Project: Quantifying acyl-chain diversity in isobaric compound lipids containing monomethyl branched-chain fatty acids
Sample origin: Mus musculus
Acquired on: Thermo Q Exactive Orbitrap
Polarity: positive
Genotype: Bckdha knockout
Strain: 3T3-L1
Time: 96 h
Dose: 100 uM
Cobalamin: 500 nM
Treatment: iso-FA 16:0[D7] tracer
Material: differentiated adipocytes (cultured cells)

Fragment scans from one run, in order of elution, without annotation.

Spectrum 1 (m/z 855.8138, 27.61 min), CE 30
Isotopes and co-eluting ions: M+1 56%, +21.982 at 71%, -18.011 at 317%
abundant: [69.0697	81.0698	92.0082	95.0853	97.1010	109.1009	355.3961	398.4609	445.9693	540.8246	575.4885	584.5637]
less abundant: [107.8778	306.3301]

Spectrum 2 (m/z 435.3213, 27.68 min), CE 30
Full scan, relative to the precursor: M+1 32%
abundant: [51.9141	60.0365	60.1882	66.1954	70.1995	74.1408	127.2722	147.4583	179.3780	214.8427]

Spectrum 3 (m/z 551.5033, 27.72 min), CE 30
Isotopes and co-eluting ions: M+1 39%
abundant: [57.0700	71.0855	85.1010	95.0852	551.5071]
less abundant: [67.0541	69.0697	81.0696	83.0852	97.1010	109.1013	123.1167	239.2371]
low abundance: [55.0544	81.0957	92.0111	120.8791	141.8418	148.1657	282.9308	355.2150	358.2657]

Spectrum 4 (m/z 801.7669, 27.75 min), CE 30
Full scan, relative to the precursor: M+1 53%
abundant: [92.0057	92.0117	102.1274	521.4562	530.5121]
less abundant: [57.0699	81.0701	132.0329	215.0086	328.1117	354.2560	507.5465	538.5932	579.9605]

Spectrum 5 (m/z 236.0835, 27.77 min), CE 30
abundant: [236.0823]
low abundance: [55.7446	63.4583	71.6141	84.3938	95.8312	99.6774	158.2182	173.7593	185.2745	214.9411	221.9391]

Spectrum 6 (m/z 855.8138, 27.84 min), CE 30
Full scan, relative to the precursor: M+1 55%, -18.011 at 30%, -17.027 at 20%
abundant: [90.9962	92.0116	231.1581	235.9118	512.2960	711.9207	790.7574]

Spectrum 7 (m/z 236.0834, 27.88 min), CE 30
abundant: [236.0823]
low abundance: [92.0107	103.0222	112.9062	139.1714	168.2191	181.2112]

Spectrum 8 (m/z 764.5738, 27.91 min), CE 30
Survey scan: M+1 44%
abundant: [102.1275]
low abundance: [92.0116	184.8604	272.0511]

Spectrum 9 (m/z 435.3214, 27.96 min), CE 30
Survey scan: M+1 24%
abundant: [92.0093]
less abundant: [85.0262	87.8858	102.0160	354.0198]

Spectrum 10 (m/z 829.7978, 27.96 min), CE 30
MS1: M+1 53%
abundant: [92.0065	92.0124	95.0855	549.4854	556.5261	558.5432]
less abundant: [67.0541	71.0854	81.0698	89.9213	610.5006]

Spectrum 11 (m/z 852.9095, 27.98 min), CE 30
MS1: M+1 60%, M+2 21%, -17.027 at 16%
abundant: [60.0886	71.0854	85.1010	95.0857	572.5970]
less abundant: [74.1044	88.1118	92.0086	241.8335	345.7283	354.4028]

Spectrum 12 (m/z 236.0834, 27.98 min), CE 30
abundant: [236.0824]
low abundance: [92.0064	92.0124	93.8751	119.0140	120.9736	123.9985	136.0835]

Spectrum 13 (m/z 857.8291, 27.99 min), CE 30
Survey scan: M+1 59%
abundant: [92.0078	577.5102	584.5575]
less abundant: [73.9509	92.0124	95.0860	191.0971	202.0642	438.2076	558.5426	727.7980	824.8839]

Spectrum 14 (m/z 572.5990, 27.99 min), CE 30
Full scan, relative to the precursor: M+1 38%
abundant: [57.0701	71.0854	92.0112]
less abundant: [57.0336	70.0802	85.1010	101.1293	106.0268	126.1635	188.0136	246.1586	264.2594]

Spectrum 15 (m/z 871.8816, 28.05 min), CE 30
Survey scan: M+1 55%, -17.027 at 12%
abundant: [69.0697	71.0854	83.0854	85.1009	97.1006]
less abundant: [81.1118	92.0074	109.1006	109.1457	113.0051	113.1507	157.0343	244.0874	268.2855	441.5230	572.5995	590.1860	590.8875]

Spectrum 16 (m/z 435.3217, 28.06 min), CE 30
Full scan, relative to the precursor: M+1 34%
abundant: [55.0545	262.0122	275.2682	360.1820]

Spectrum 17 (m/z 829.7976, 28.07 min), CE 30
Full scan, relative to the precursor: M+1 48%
abundant: [95.0852	549.4885	556.5322	558.5432]
less abundant: [68.0103	92.0103	127.0062	131.8521	194.7664	549.3997	672.3767	680.2151]

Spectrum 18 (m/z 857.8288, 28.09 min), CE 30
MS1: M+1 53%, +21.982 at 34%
abundant: [92.0065	92.0123	577.5170]
less abundant: [81.0696	83.0858	97.1012	121.1012	174.8199	205.1757	558.5497]

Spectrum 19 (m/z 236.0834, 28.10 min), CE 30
abundant: [236.0824]
low abundance: [51.7641	92.3807	103.0046	134.7220	201.1489	209.3420]

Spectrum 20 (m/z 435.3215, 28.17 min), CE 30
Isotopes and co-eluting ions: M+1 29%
abundant: [66.8440	92.0103	148.2551	302.6470	311.0417	403.2020]

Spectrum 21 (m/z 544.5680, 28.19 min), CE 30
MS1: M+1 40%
abundant: [57.0336	57.0699	71.0854	85.1006]
less abundant: [74.1040	79.9574	92.0076	92.0117	103.1300	128.0235	132.1069	332.3864	335.2524	473.1719]

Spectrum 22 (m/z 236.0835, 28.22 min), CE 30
abundant: [236.0829]
low abundance: [77.3610	92.0094	96.6776	131.5271	148.5016	211.7212	213.6440	219.5356]

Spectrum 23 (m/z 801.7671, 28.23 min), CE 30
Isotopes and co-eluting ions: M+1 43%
abundant: [92.0090	102.1276	189.4321]
less abundant: [116.2939]

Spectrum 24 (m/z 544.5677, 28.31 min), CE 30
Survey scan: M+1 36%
abundant: [57.0699	71.0852	92.0074]
less abundant: [57.0334	60.8998	73.9085	102.9036	232.9507	337.3260]

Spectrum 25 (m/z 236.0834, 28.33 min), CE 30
abundant: [236.0821]
low abundance: [85.9004	115.0950	131.1019	131.1704	183.1772	214.9341]

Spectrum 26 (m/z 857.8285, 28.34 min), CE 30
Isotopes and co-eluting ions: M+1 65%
abundant: [71.0854	92.0104	95.0855	558.5422]
less abundant: [69.0695	81.0698	88.8796	121.1006	136.8249	140.1163	144.0748	146.1612	166.1693	226.8375	350.3712	356.0186	410.9973]

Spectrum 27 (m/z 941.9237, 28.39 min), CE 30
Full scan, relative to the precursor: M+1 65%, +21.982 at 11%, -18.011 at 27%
abundant: [92.0114	102.1281	558.5433	661.6130]
less abundant: [67.0544	95.0857	105.9632	129.8256	642.6373	668.6550]

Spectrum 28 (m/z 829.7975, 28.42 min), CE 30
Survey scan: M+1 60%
abundant: [92.0074	549.4842	556.5265	558.5427]
less abundant: [67.0538	81.0698	83.0852	92.0122	95.0852	143.8455	175.1424	206.2075	260.2125	652.9888	741.1462]

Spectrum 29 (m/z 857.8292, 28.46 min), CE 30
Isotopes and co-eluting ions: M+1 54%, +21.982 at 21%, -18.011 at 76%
abundant: [92.0108	558.5428	577.5162	584.5610]
less abundant: [66.9848	70.9184	95.0851	286.1190	395.2024	478.2541	718.7603	828.6663]

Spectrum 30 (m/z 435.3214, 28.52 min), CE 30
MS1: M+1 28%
abundant: [50.2926	53.8987	54.2240	62.2450	63.2549	76.4718	83.7874	169.9481	194.2028]
